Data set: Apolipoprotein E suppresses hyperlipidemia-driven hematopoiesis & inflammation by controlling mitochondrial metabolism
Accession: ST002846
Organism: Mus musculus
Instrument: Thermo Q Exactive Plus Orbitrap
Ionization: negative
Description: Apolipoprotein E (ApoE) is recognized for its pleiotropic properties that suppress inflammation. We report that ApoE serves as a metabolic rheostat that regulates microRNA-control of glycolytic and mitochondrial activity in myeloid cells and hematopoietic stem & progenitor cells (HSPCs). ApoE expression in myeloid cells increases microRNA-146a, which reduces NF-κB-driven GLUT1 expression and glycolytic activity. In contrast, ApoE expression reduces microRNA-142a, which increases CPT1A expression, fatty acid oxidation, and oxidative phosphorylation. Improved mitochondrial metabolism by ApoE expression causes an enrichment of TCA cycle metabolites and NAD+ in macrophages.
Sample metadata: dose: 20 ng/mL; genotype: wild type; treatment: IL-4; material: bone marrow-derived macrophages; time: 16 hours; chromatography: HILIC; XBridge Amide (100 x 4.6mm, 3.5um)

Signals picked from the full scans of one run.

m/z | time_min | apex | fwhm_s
540.078 | 9.85 | 1.1e6 | 15
622.085 | 9.85 | 1.0e6 | 15
704.089 | 9.85 | 7.7e5 | 15
404.004 | 9.85 | 5.9e5 | 36
568.012 | 9.85 | 5.9e5 | 42
651.013 | 9.88 | 2.4e5 | 41
216.099 | 9.88 | 2.0e5 | 8
90.028 | 9.88 | 1.6e5 | 21
136.992 | 9.88 | 1.1e5 | 15
82.003 | 9.90 | 7.0e5 | 13
813.021 | 9.93 | 6.1e5 | 41
141.032 | 9.93 | 5.2e5 | 20
140.989 | 9.93 | 2.1e5 | 23
528.067 | 9.96 | 1.1e6 | 13
610.073 | 9.96 | 6.2e5 | 15
692.078 | 9.96 | 4.3e5 | 11
569.007 | 9.96 | 3.4e5 | 29
259.091 | 9.96 | 3.2e5 | 8
222.982 | 9.96 | 2.7e5 | 31
723.030 | 9.99 | 3.0e5 | 44
774.083 | 9.99 | 2.7e5 | 10
386.242 | 9.99 | 1.6e5 | 10
305.000 | 10.01 | 5.9e5 | 88
223.006 | 10.01 | 4.7e5 | 41
650.016 | 10.01 | 4.6e5 | 47
144.025 | 10.01 | 3.9e5 | 134
304.883 | 10.01 | 3.6e5 | 36
386.825 | 10.01 | 2.7e5 | 18
468.649 | 10.01 | 1.9e5 | 68
814.025 | 10.01 | 1.8e5 | 20
76.258 | 10.04 | 4.8e5 | 103
322.001 | 10.04 | 4.0e5 | 54
308.031 | 10.04 | 3.9e5 | 103
222.999 | 10.04 | 1.6e5 | 21
785.023 | 10.07 | 6.2e5 | 16
469.058 | 10.07 | 3.9e5 | 18
135.020 | 10.07 | 2.2e5 | 36
692.002 | 10.07 | 1.8e5 | 13
61.988 | 10.07 | 1.7e5 | 57
404.999 | 10.09 | 4.0e5 | 31
